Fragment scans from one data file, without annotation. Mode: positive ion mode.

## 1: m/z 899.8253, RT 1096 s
116.0104: 999
196.9602: 836
294.9373: 392
833.9986: 140
213.9866: 140
538.4226: 139
631.9657: 130
114.0542: 126
489.0217: 125
84.0986: 105
63.0081: 104

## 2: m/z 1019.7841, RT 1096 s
218.9423: 999
414.8944: 338
120.9660: 338
316.9216: 159
198.8764: 93
910.7936: 93
527.9395: 89
451.7121: 83
483.5199: 76
99.9323: 73

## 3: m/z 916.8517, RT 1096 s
116.0103: 999
196.9605: 686
294.9376: 327
213.9869: 246
311.9637: 190
392.9145: 149
497.2900: 112
612.4632: 104
409.9443: 97
112.8691: 87
115.9612: 86

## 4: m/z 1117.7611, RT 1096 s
218.9421: 999
414.8952: 517
120.9660: 204
822.7185: 179
739.1829: 157
522.4355: 154
833.2667: 149
178.1358: 146
571.4746: 146
361.6911: 137
100.8778: 121

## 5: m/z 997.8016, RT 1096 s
116.0105: 999
196.9613: 541
294.9377: 312
451.6809: 304
520.1512: 275
515.8619: 270
466.0565: 263
322.2047: 231
124.0760: 221
143.9654: 205

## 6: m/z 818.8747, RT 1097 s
116.0103: 999
196.9605: 429
213.9868: 227
294.9370: 187
311.9632: 145
392.9099: 131
335.7318: 76
267.9138: 71
136.0727: 65
396.2846: 61
300.2854: 61
79.9586: 58

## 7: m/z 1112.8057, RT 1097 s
116.0105: 999
196.9603: 742
294.9368: 741
311.9622: 724
213.9872: 696
821.8210: 541
392.9153: 498
813.8331: 473
488.0753: 466
623.8064: 438
240.2698: 384
102.0691: 359

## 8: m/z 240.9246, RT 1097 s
142.9476: 999
124.9368: 50

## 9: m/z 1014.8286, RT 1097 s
116.0104: 999
311.9642: 353
392.9128: 291
196.9610: 291
213.9865: 285
294.9373: 208
214.2248: 145
110.0549: 129

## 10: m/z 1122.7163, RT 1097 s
338.9011: 999
436.8757: 865
240.9245: 396
372.3975: 264
410.1507: 221
78.8992: 194

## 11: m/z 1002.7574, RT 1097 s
218.9428: 999
120.9662: 389
316.9182: 142
121.9931: 138
292.1723: 136

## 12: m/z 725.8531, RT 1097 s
218.9420: 999
120.9655: 565
316.9193: 66
724.1646: 44

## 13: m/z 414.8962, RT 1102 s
120.9658: 999
218.9423: 162

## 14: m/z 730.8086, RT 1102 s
240.9241: 999
142.9471: 274
338.9000: 259
715.1274: 53
332.0085: 52
393.8727: 51
502.9997: 48
291.1302: 45
369.9383: 45
409.6841: 44
452.9721: 42

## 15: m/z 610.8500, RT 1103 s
120.9657: 999
218.9423: 726

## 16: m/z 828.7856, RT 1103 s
240.9241: 999
338.9001: 709
477.1534: 118
216.0501: 109
142.9474: 106
550.4524: 101
77.8727: 97
454.5303: 97
284.0947: 96
410.8046: 95
112.9969: 94
301.6868: 93
148.9938: 90
175.0945: 87

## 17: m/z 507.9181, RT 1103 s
116.0104: 999
196.9606: 308
98.9837: 106

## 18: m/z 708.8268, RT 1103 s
218.9424: 999
120.9657: 759

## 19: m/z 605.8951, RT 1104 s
116.0104: 999
196.9605: 417
98.9839: 66
294.9376: 51

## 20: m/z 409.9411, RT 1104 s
116.0104: 999
196.9604: 209
98.9840: 87

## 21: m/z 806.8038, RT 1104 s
218.9424: 999
120.9657: 505
539.5484: 99
316.9143: 95
403.8560: 81
72.0968: 78
225.7702: 73
117.9077: 63
148.1345: 63
108.9261: 62

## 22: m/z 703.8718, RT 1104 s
116.0103: 999
196.9604: 526
294.9372: 92
213.9861: 78
98.9841: 71
357.4181: 45
297.0173: 44
130.0327: 42

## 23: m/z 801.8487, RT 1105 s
116.0103: 999
196.9604: 458
294.9377: 165
213.9866: 145
392.9129: 112
716.5447: 91
663.4097: 90
198.9260: 82
98.9839: 76
63.9604: 68

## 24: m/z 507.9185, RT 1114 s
116.0104: 999
196.9604: 282
98.9840: 80

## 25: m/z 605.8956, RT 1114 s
116.0105: 999
196.9605: 564
98.9836: 162
65.0742: 60
101.9118: 54

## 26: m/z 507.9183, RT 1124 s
116.0104: 999
196.9607: 325
98.9838: 143

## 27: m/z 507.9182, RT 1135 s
116.0103: 999
196.9599: 323
98.9841: 116
72.0614: 44
73.9208: 42

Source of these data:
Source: Homo sapiens
Mass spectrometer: Thermo Q Exactive Orbitrap
Genotype: THEM6 overexpression
Strain: CWR22res
Extract: butanol-methanol 1:1
Material: prostate cancer cells
Sample: chromatography: Reversed phase; Acquity CSH C18 (100 x 2.1mm, 1.7um); condition: CWR22res_T6_OE
Project: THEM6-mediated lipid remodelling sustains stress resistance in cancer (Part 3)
